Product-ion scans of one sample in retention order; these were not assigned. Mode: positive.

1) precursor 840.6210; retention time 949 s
Masse 235.151 Int. 12
Masse 407.852 Int. 8
Masse 496.332 Int. 10
Masse 582.376 Int. 26
Masse 587.061 Int. 9
Masse 614.627 Int. 10
Masse 667.442 Int. 10
Masse 688.884 Int. 8
Masse 773.526 Int. 10
Masse 777.660 Int. 9
Masse 784.421 Int. 8
Masse 805.399 Int. 9
Masse 820.803 Int. 16
Masse 840.626 Int. 100

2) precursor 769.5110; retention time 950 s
Masse 119.088 Int. 3
Masse 215.162 Int. 3
Masse 360.227 Int. 3
Masse 404.319 Int. 4
Masse 417.898 Int. 4
Masse 523.257 Int. 3
Masse 599.340 Int. 6
Masse 625.912 Int. 3
Masse 642.582 Int. 4
Masse 769.509 Int. 100

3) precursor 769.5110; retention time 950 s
Masse 107.965 Int. 6
Masse 169.092 Int. 8
Masse 203.071 Int. 7
Masse 408.204 Int. 8
Masse 420.056 Int. 9
Masse 430.084 Int. 7
Masse 446.266 Int. 8
Masse 555.469 Int. 7
Masse 618.000 Int. 7
Masse 651.424 Int. 7
Masse 748.971 Int. 9
Masse 755.052 Int. 9
Masse 769.509 Int. 100

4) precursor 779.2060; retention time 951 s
Masse 233.060 Int. 6
Masse 318.176 Int. 7
Masse 325.977 Int. 5
Masse 355.124 Int. 7
Masse 359.070 Int. 9
Masse 465.944 Int. 8
Masse 522.330 Int. 5
Masse 677.421 Int. 7
Masse 695.571 Int. 6
Masse 761.524 Int. 7
Masse 779.208 Int. 100

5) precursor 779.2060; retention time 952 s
Masse 127.143 Int. 100
Masse 145.994 Int. 35
Masse 301.291 Int. 39
Masse 305.289 Int. 47
Masse 370.807 Int. 49
Masse 371.113 Int. 71
Masse 479.273 Int. 37
Masse 517.911 Int. 51
Masse 563.043 Int. 39
Masse 738.512 Int. 45
Masse 743.591 Int. 39
Masse 761.066 Int. 47
Masse 764.191 Int. 37
Masse 766.083 Int. 51

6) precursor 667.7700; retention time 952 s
Masse 115.075 Int. 11
Masse 158.967 Int. 6
Masse 243.946 Int. 6
Masse 317.163 Int. 6
Masse 394.336 Int. 8
Masse 404.864 Int. 12
Masse 429.103 Int. 6
Masse 463.984 Int. 5
Masse 466.312 Int. 9
Masse 547.365 Int. 6
Masse 604.301 Int. 6
Masse 614.563 Int. 6
Masse 622.559 Int. 8
Masse 667.775 Int. 100

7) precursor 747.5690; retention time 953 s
Masse 89.062 Int. 50
Masse 306.186 Int. 47
Masse 330.966 Int. 58
Masse 367.040 Int. 53
Masse 377.222 Int. 55
Masse 387.222 Int. 53
Masse 394.896 Int. 50
Masse 461.262 Int. 47
Masse 492.328 Int. 50
Masse 516.344 Int. 63
Masse 545.347 Int. 55
Masse 571.902 Int. 74
Masse 648.432 Int. 100
Masse 692.832 Int. 92

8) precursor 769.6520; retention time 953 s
Masse 306.981 Int. 49
Masse 353.240 Int. 51
Masse 362.924 Int. 100
Masse 390.079 Int. 63
Masse 427.337 Int. 49
Masse 501.209 Int. 71
Masse 661.476 Int. 63
Masse 691.221 Int. 54
Masse 743.506 Int. 44
Masse 765.154 Int. 49

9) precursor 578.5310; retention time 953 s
Masse 100.120 Int. 11
Masse 231.057 Int. 10
Masse 265.122 Int. 8
Masse 266.996 Int. 13
Masse 268.806 Int. 9
Masse 271.056 Int. 9
Masse 295.296 Int. 19
Masse 301.088 Int. 7
Masse 309.203 Int. 9
Masse 311.310 Int. 19
Masse 312.293 Int. 100
Masse 313.325 Int. 8
Masse 367.145 Int. 8
Masse 424.298 Int. 9

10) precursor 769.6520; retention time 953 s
Masse 319.242 Int. 29
Masse 320.227 Int. 43
Masse 322.985 Int. 21
Masse 453.180 Int. 24
Masse 480.873 Int. 28
Masse 490.363 Int. 19
Masse 566.024 Int. 24
Masse 608.412 Int. 19
Masse 670.443 Int. 33
Masse 685.620 Int. 19
Masse 702.415 Int. 19
Masse 718.096 Int. 21
Masse 718.162 Int. 100
Masse 737.360 Int. 35

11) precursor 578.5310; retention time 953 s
Masse 222.088 Int. 15
Masse 223.083 Int. 16
Masse 234.953 Int. 20
Masse 276.940 Int. 17
Masse 290.953 Int. 30
Masse 294.286 Int. 17
Masse 305.124 Int. 21
Masse 312.291 Int. 100
Masse 313.298 Int. 36
Masse 356.063 Int. 21
Masse 357.065 Int. 54
Masse 358.083 Int. 17
Masse 396.390 Int. 18
Masse 560.530 Int. 18

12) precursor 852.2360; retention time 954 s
Masse 123.079 Int. 13
Masse 499.938 Int. 16
Masse 604.264 Int. 11
Masse 687.426 Int. 18
Masse 710.778 Int. 15
Masse 725.463 Int. 10
Masse 764.749 Int. 11
Masse 805.522 Int. 10
Masse 809.961 Int. 10
Masse 828.532 Int. 10
Masse 830.064 Int. 15
Masse 852.244 Int. 100

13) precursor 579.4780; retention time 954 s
Masse 207.058 Int. 23
Masse 219.226 Int. 50
Masse 285.302 Int. 26
Masse 301.074 Int. 26
Masse 312.291 Int. 84
Masse 313.282 Int. 63
Masse 313.298 Int. 99
Masse 328.964 Int. 34
Masse 336.150 Int. 48
Masse 433.307 Int. 28
Masse 454.464 Int. 22
Masse 463.145 Int. 36
Masse 533.303 Int. 47
Masse 553.312 Int. 100

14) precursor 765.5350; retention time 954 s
Masse 117.090 Int. 3
Masse 223.127 Int. 3
Masse 227.954 Int. 6
Masse 387.232 Int. 5
Masse 392.189 Int. 3
Masse 487.336 Int. 5
Masse 572.293 Int. 4
Masse 597.881 Int. 3
Masse 598.368 Int. 3
Masse 662.477 Int. 5
Masse 691.490 Int. 4
Masse 737.500 Int. 4
Masse 765.541 Int. 100

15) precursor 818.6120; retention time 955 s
Masse 133.083 Int. 5
Masse 281.062 Int. 14
Masse 563.083 Int. 9
Masse 566.171 Int. 10
Masse 604.193 Int. 5
Masse 633.494 Int. 6
Masse 659.567 Int. 6
Masse 666.403 Int. 6
Masse 698.810 Int. 6
Masse 698.833 Int. 5
Masse 737.992 Int. 7
Masse 763.524 Int. 6
Masse 796.556 Int. 6
Masse 818.604 Int. 100

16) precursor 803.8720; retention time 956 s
Masse 307.262 Int. 6
Masse 386.108 Int. 9
Masse 507.835 Int. 6
Masse 724.101 Int. 9
Masse 730.555 Int. 7
Masse 767.635 Int. 6
Masse 774.848 Int. 7
Masse 803.882 Int. 100

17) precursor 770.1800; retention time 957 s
Masse 209.050 Int. 21
Masse 311.926 Int. 14
Masse 453.047 Int. 13
Masse 475.795 Int. 14
Masse 533.839 Int. 18
Masse 547.186 Int. 15
Masse 575.601 Int. 60
Masse 645.464 Int. 13
Masse 670.448 Int. 15
Masse 683.406 Int. 20
Masse 702.336 Int. 17
Masse 716.519 Int. 18
Masse 770.175 Int. 100

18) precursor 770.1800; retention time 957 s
Masse 195.100 Int. 5
Masse 327.903 Int. 4
Masse 344.198 Int. 5
Masse 465.276 Int. 5
Masse 491.327 Int. 5
Masse 702.974 Int. 5
Masse 730.947 Int. 5
Masse 741.868 Int. 5
Masse 742.677 Int. 6
Masse 770.184 Int. 100

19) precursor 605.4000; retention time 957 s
Masse 107.963 Int. 50
Masse 231.059 Int. 60
Masse 283.057 Int. 100
Masse 327.250 Int. 48
Masse 368.911 Int. 50
Masse 435.108 Int. 93
Masse 437.085 Int. 45
Masse 437.224 Int. 58
Masse 438.223 Int. 50
Masse 461.285 Int. 73
Masse 475.298 Int. 58
Masse 549.249 Int. 50
Masse 551.305 Int. 55
Masse 565.359 Int. 62

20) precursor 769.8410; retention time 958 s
Masse 185.057 Int. 7
Masse 397.126 Int. 9
Masse 429.085 Int. 6
Masse 481.027 Int. 10
Masse 558.959 Int. 8
Masse 573.552 Int. 5
Masse 629.270 Int. 5
Masse 685.529 Int. 7
Masse 691.436 Int. 5
Masse 698.963 Int. 11
Masse 737.467 Int. 6
Masse 757.514 Int. 5
Masse 769.851 Int. 100

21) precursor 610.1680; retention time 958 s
Masse 147.069 Int. 9
Masse 221.085 Int. 12
Masse 222.085 Int. 3
Masse 266.999 Int. 4
Masse 281.052 Int. 26
Masse 281.145 Int. 3
Masse 282.061 Int. 3
Masse 355.069 Int. 100
Masse 356.069 Int. 21
Masse 371.096 Int. 3
Masse 400.981 Int. 7
Masse 415.024 Int. 3
Masse 415.045 Int. 8
Masse 489.052 Int. 4

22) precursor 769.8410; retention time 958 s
Masse 277.207 Int. 6
Masse 293.025 Int. 11
Masse 363.254 Int. 6
Masse 365.107 Int. 7
Masse 515.373 Int. 13
Masse 578.257 Int. 7
Masse 680.474 Int. 8
Masse 769.846 Int. 100

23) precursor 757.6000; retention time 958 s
Masse 233.911 Int. 13
Masse 283.044 Int. 11
Masse 421.303 Int. 14
Masse 470.333 Int. 13
Masse 479.275 Int. 12
Masse 487.044 Int. 11
Masse 503.889 Int. 13
Masse 529.390 Int. 13
Masse 554.994 Int. 25
Masse 605.202 Int. 12
Masse 676.955 Int. 13
Masse 716.604 Int. 14
Masse 721.570 Int. 12
Masse 757.591 Int. 100

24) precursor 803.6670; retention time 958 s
Masse 178.022 Int. 41
Masse 201.049 Int. 41
Masse 569.453 Int. 37
Masse 624.921 Int. 39
Masse 643.910 Int. 43
Masse 691.529 Int. 100
Masse 707.907 Int. 39
Masse 721.961 Int. 88
Masse 730.567 Int. 61
Masse 734.996 Int. 37
Masse 736.173 Int. 41
Masse 761.111 Int. 39
Masse 763.032 Int. 45
Masse 780.895 Int. 49

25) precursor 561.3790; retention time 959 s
Masse 142.934 Int. 95
Masse 194.153 Int. 45
Masse 195.120 Int. 52
Masse 203.027 Int. 45
Masse 216.166 Int. 52
Masse 229.151 Int. 45
Masse 351.001 Int. 62
Masse 419.201 Int. 45
Masse 439.806 Int. 100

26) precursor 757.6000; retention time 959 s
Masse 107.083 Int. 32
Masse 183.068 Int. 32
Masse 281.061 Int. 57
Masse 328.118 Int. 29
Masse 400.953 Int. 38
Masse 421.296 Int. 52
Masse 498.058 Int. 100
Masse 502.843 Int. 44
Masse 503.098 Int. 38
Masse 503.116 Int. 32
Masse 597.574 Int. 43
Masse 620.451 Int. 32
Masse 716.529 Int. 32

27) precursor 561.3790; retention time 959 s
Masse 247.737 Int. 84
Masse 430.047 Int. 65
Masse 439.800 Int. 61
Masse 439.831 Int. 100
Masse 461.364 Int. 77
Masse 521.460 Int. 71
Masse 535.234 Int. 81

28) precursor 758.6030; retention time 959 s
Masse 203.073 Int. 57
Masse 281.050 Int. 40
Masse 284.168 Int. 34
Masse 298.985 Int. 34
Masse 342.030 Int. 84
Masse 431.102 Int. 44
Masse 471.201 Int. 100
Masse 493.964 Int. 36
Masse 504.105 Int. 67
Masse 583.399 Int. 61
Masse 611.518 Int. 31
Masse 622.539 Int. 43
Masse 714.066 Int. 60
Masse 742.464 Int. 49

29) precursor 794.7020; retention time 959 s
Masse 244.168 Int. 25
Masse 512.999 Int. 41
Masse 551.501 Int. 23
Masse 605.915 Int. 25
Masse 633.968 Int. 30
Masse 643.374 Int. 48
Masse 663.396 Int. 26
Masse 683.346 Int. 40
Masse 712.090 Int. 23
Masse 713.981 Int. 25
Masse 753.501 Int. 53
Masse 767.483 Int. 38
Masse 792.738 Int. 28
Masse 794.696 Int. 100

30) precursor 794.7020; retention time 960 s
Masse 215.145 Int. 2
Masse 324.147 Int. 2
Masse 363.162 Int. 4
Masse 457.382 Int. 3
Masse 495.363 Int. 5
Masse 573.410 Int. 3
Masse 625.689 Int. 2
Masse 642.328 Int. 3
Masse 669.902 Int. 3
Masse 670.894 Int. 2
Masse 712.977 Int. 2
Masse 719.876 Int. 6
Masse 774.103 Int. 7
Masse 794.712 Int. 100

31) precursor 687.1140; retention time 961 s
Masse 102.133 Int. 14
Masse 232.894 Int. 14
Masse 356.031 Int. 14
Masse 405.422 Int. 14
Masse 503.325 Int. 16
Masse 551.003 Int. 14
Masse 580.365 Int. 12
Masse 621.480 Int. 15
Masse 651.511 Int. 14
Masse 677.872 Int. 20
Masse 687.106 Int. 100

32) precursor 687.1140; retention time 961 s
Masse 184.988 Int. 89
Masse 321.245 Int. 70
Masse 366.928 Int. 67
Masse 370.298 Int. 67
Masse 373.279 Int. 81
Masse 451.218 Int. 70
Masse 466.931 Int. 96
Masse 534.828 Int. 78
Masse 561.437 Int. 78
Masse 576.369 Int. 74
Masse 606.893 Int. 67
Masse 647.500 Int. 67
Masse 650.288 Int. 100

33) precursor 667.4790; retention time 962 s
Masse 148.957 Int. 2
Masse 169.083 Int. 4
Masse 244.221 Int. 5
Masse 267.116 Int. 3
Masse 311.296 Int. 2
Masse 341.018 Int. 2
Masse 355.087 Int. 3
Masse 479.473 Int. 3
Masse 555.391 Int. 6
Masse 586.964 Int. 3
Masse 622.333 Int. 3
Masse 627.515 Int. 3
Masse 654.577 Int. 2
Masse 667.479 Int. 100

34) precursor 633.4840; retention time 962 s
Masse 191.057 Int. 39
Masse 219.055 Int. 43
Masse 269.290 Int. 37
Masse 271.091 Int. 57
Masse 311.087 Int. 37
Masse 390.252 Int. 65
Masse 396.895 Int. 47
Masse 396.971 Int. 43
Masse 506.390 Int. 43
Masse 548.008 Int. 43
Masse 593.417 Int. 100
Masse 607.336 Int. 37

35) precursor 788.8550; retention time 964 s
Masse 157.121 Int. 9
Masse 327.043 Int. 6
Masse 429.290 Int. 6
Masse 497.332 Int. 9
Masse 560.989 Int. 6
Masse 618.702 Int. 6
Masse 619.939 Int. 6
Masse 679.487 Int. 8
Masse 686.486 Int. 9
Masse 749.591 Int. 10
Masse 762.210 Int. 6
Masse 769.849 Int. 8
Masse 788.856 Int. 100

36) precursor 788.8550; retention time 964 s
Masse 238.987 Int. 8
Masse 255.155 Int. 9
Masse 324.261 Int. 7
Masse 336.919 Int. 7
Masse 457.265 Int. 8
Masse 537.443 Int. 6
Masse 541.360 Int. 9
Masse 548.317 Int. 11
Masse 576.944 Int. 8
Masse 700.694 Int. 7
Masse 705.498 Int. 8
Masse 754.571 Int. 6
Masse 761.489 Int. 11
Masse 788.862 Int. 100

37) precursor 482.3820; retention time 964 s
Masse 89.060 Int. 12
Masse 133.086 Int. 20
Masse 175.949 Int. 5
Masse 217.094 Int. 6
Masse 231.105 Int. 5
Masse 283.171 Int. 6
Masse 283.185 Int. 8
Masse 315.162 Int. 8
Masse 316.165 Int. 16
Masse 351.212 Int. 5
Masse 366.994 Int. 6
Masse 401.020 Int. 5
Masse 441.297 Int. 100
Masse 442.297 Int. 34

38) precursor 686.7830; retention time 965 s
Masse 158.964 Int. 58
Masse 186.122 Int. 50
Masse 191.088 Int. 62
Masse 229.134 Int. 94
Masse 281.179 Int. 52
Masse 288.177 Int. 100
Masse 291.199 Int. 44
Masse 336.085 Int. 96
Masse 392.991 Int. 48
Masse 415.248 Int. 50
Masse 445.398 Int. 56
Masse 447.346 Int. 48
Masse 505.106 Int. 50
Masse 564.968 Int. 42

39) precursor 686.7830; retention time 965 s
Masse 97.064 Int. 5
Masse 243.953 Int. 7
Masse 335.130 Int. 5
Masse 343.261 Int. 5
Masse 404.888 Int. 5
Masse 409.260 Int. 8
Masse 410.877 Int. 8
Masse 421.250 Int. 6
Masse 515.903 Int. 5
Masse 536.412 Int. 9
Masse 570.532 Int. 4
Masse 587.394 Int. 5
Masse 610.971 Int. 13
Masse 686.792 Int. 100

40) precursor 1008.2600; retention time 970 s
Masse 591.404 Int. 5
Masse 641.437 Int. 3
Masse 789.197 Int. 4
Masse 918.298 Int. 8
Masse 971.743 Int. 5
Masse 1008.252 Int. 100

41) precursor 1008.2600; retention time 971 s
Masse 352.149 Int. 9
Masse 446.275 Int. 6
Masse 522.185 Int. 4
Masse 628.456 Int. 4
Masse 773.495 Int. 4
Masse 787.884 Int. 4
Masse 841.058 Int. 6
Masse 966.813 Int. 4
Masse 1008.247 Int. 100

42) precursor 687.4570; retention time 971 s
Masse 173.090 Int. 43
Masse 206.903 Int. 45
Masse 531.394 Int. 43
Masse 534.930 Int. 64
Masse 612.496 Int. 55
Masse 641.398 Int. 100
Masse 660.341 Int. 48

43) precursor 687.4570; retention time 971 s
Masse 273.214 Int. 4
Masse 446.547 Int. 4
Masse 457.434 Int. 5
Masse 551.504 Int. 4
Masse 604.988 Int. 5
Masse 611.359 Int. 6
Masse 647.469 Int. 5
Masse 660.394 Int. 5
Masse 687.454 Int. 100

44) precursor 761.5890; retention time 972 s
Masse 231.080 Int. 5
Masse 270.157 Int. 6
Masse 282.050 Int. 6
Masse 384.347 Int. 8
Masse 575.191 Int. 7
Masse 622.443 Int. 7
Masse 624.736 Int. 12
Masse 635.489 Int. 8
Masse 716.461 Int. 6
Masse 722.987 Int. 13
Masse 744.236 Int. 7
Masse 761.586 Int. 100

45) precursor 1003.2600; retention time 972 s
Masse 117.075 Int. 1
Masse 373.091 Int. 1
Masse 373.114 Int. 4
Masse 431.084 Int. 1
Masse 507.112 Int. 1
Masse 629.289 Int. 1
Masse 670.174 Int. 1
Masse 712.372 Int. 1
Masse 801.222 Int. 1
Masse 803.286 Int. 1
Masse 805.139 Int. 1
Masse 957.780 Int. 1
Masse 996.115 Int. 1
Masse 1003.246 Int. 100

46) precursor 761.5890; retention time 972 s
Masse 243.941 Int. 3
Masse 345.010 Int. 3
Masse 358.172 Int. 9
Masse 371.132 Int. 4
Masse 386.881 Int. 3
Masse 409.269 Int. 3
Masse 432.094 Int. 3
Masse 433.239 Int. 3
Masse 463.343 Int. 5
Masse 554.871 Int. 3
Masse 613.954 Int. 4
Masse 641.383 Int. 4
Masse 720.389 Int. 3
Masse 761.588 Int. 100

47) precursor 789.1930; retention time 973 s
Masse 141.916 Int. 46
Masse 368.026 Int. 33
Masse 373.175 Int. 100
Masse 528.359 Int. 39
Masse 546.263 Int. 37
Masse 552.629 Int. 44
Masse 689.971 Int. 33
Masse 743.406 Int. 33

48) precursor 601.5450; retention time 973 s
Masse 133.087 Int. 32
Masse 217.115 Int. 32
Masse 230.998 Int. 36
Masse 236.232 Int. 62
Masse 280.094 Int. 41
Masse 323.178 Int. 36
Masse 370.010 Int. 64
Masse 409.185 Int. 100
Masse 416.255 Int. 36
Masse 448.934 Int. 36
Masse 467.287 Int. 41
Masse 549.437 Int. 41
Masse 565.359 Int. 45
Masse 566.484 Int. 59

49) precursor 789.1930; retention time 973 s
Masse 203.066 Int. 7
Masse 298.963 Int. 8
Masse 365.036 Int. 17
Masse 377.236 Int. 18
Masse 546.053 Int. 35
Masse 611.416 Int. 20
Masse 700.871 Int. 12
Masse 704.235 Int. 8
Masse 704.614 Int. 16
Masse 705.468 Int. 11
Masse 705.645 Int. 10
Masse 729.831 Int. 12
Masse 773.347 Int. 8
Masse 789.189 Int. 100

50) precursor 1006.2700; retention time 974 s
Masse 465.191 Int. 36
Masse 576.660 Int. 65
Masse 588.502 Int. 45
Masse 627.895 Int. 33
Masse 695.503 Int. 33
Masse 744.506 Int. 35
Masse 823.152 Int. 62
Masse 860.992 Int. 100

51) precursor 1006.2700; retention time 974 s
Masse 405.858 Int. 45
Masse 451.959 Int. 36
Masse 578.324 Int. 33
Masse 590.400 Int. 100
Masse 680.143 Int. 69
Masse 720.042 Int. 34
Masse 801.282 Int. 34
Masse 856.905 Int. 33
Masse 909.918 Int. 31
Masse 914.874 Int. 41
Masse 944.688 Int. 34
Masse 961.002 Int. 34
Masse 984.292 Int. 36
Masse 986.913 Int. 31

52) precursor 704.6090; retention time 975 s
Masse 271.121 Int. 29
Masse 282.248 Int. 29
Masse 442.926 Int. 35
Masse 456.790 Int. 31
Masse 479.376 Int. 54
Masse 490.817 Int. 100
Masse 528.656 Int. 57
Masse 554.911 Int. 26
Masse 620.497 Int. 26
Masse 663.218 Int. 37

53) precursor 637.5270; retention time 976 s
Masse 107.969 Int. 100
Masse 110.050 Int. 30
Masse 200.942 Int. 30
Masse 349.203 Int. 40
Masse 363.247 Int. 28
Masse 387.196 Int. 27
Masse 399.987 Int. 28
Masse 446.174 Int. 31
Masse 555.400 Int. 27

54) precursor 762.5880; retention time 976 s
Masse 218.044 Int. 64
Masse 239.244 Int. 100
Masse 277.923 Int. 100
Masse 372.001 Int. 75
Masse 518.145 Int. 79
Masse 569.945 Int. 96
Masse 569.961 Int. 68
Masse 632.057 Int. 93
Masse 637.220 Int. 71
Masse 654.165 Int. 100
Masse 681.963 Int. 68
Masse 721.819 Int. 71

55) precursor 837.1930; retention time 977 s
Masse 223.079 Int. 7
Masse 359.085 Int. 7
Masse 596.397 Int. 6
Masse 624.115 Int. 7
Masse 637.515 Int. 6
Masse 667.524 Int. 8
Masse 672.471 Int. 6
Masse 712.992 Int. 6
Masse 714.985 Int. 7
Masse 753.487 Int. 7
Masse 792.937 Int. 11
Masse 793.525 Int. 6
Masse 820.221 Int. 7
Masse 837.198 Int. 100

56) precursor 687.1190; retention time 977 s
Masse 118.977 Int. 59
Masse 315.005 Int. 65
Masse 343.946 Int. 71
Masse 379.202 Int. 53
Masse 387.921 Int. 53
Masse 430.294 Int. 100
Masse 495.319 Int. 97
Masse 512.325 Int. 68
Masse 520.914 Int. 100
Masse 565.514 Int. 59
Masse 589.438 Int. 68
Masse 607.434 Int. 53
Masse 652.622 Int. 65
Masse 669.526 Int. 53

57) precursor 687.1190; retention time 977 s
Masse 158.967 Int. 18
Masse 216.151 Int. 13
Masse 425.080 Int. 12
Masse 557.314 Int. 20
Masse 557.392 Int. 13
Masse 580.807 Int. 15
Masse 600.482 Int. 15
Masse 641.389 Int. 11
Masse 668.949 Int. 34
Masse 687.113 Int. 100

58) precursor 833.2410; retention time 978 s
Masse 221.080 Int. 8
Masse 221.091 Int. 18
Masse 281.047 Int. 36
Masse 281.059 Int. 10
Masse 341.015 Int. 10
Masse 355.069 Int. 100
Masse 356.073 Int. 58
Masse 357.069 Int. 29
Masse 357.090 Int. 10
Masse 430.089 Int. 14
Masse 453.237 Int. 9
Masse 504.141 Int. 19
Masse 505.100 Int. 9
Masse 833.237 Int. 26

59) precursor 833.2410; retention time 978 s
Masse 221.086 Int. 14
Masse 222.084 Int. 8
Masse 281.050 Int. 44
Masse 281.075 Int. 10
Masse 282.056 Int. 9
Masse 355.071 Int. 100
Masse 356.074 Int. 48
Masse 356.091 Int. 9
Masse 357.072 Int. 21
Masse 371.092 Int. 7
Masse 415.027 Int. 14
Masse 504.112 Int. 20
Masse 505.106 Int. 7
Masse 833.252 Int. 11

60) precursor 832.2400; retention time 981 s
Masse 221.080 Int. 21
Masse 221.093 Int. 21
Masse 281.051 Int. 45
Masse 295.109 Int. 10
Masse 342.035 Int. 9
Masse 355.070 Int. 100
Masse 355.087 Int. 20
Masse 356.066 Int. 19
Masse 356.081 Int. 25
Masse 429.085 Int. 21
Masse 429.107 Int. 8
Masse 503.120 Int. 20
Masse 577.129 Int. 8
Masse 832.251 Int. 23

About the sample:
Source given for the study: cover crops
Preparation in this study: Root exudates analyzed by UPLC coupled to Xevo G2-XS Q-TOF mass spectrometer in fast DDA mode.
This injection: material: root exudate
Study: CoverCrop RootExudates LCMS/MS DDA
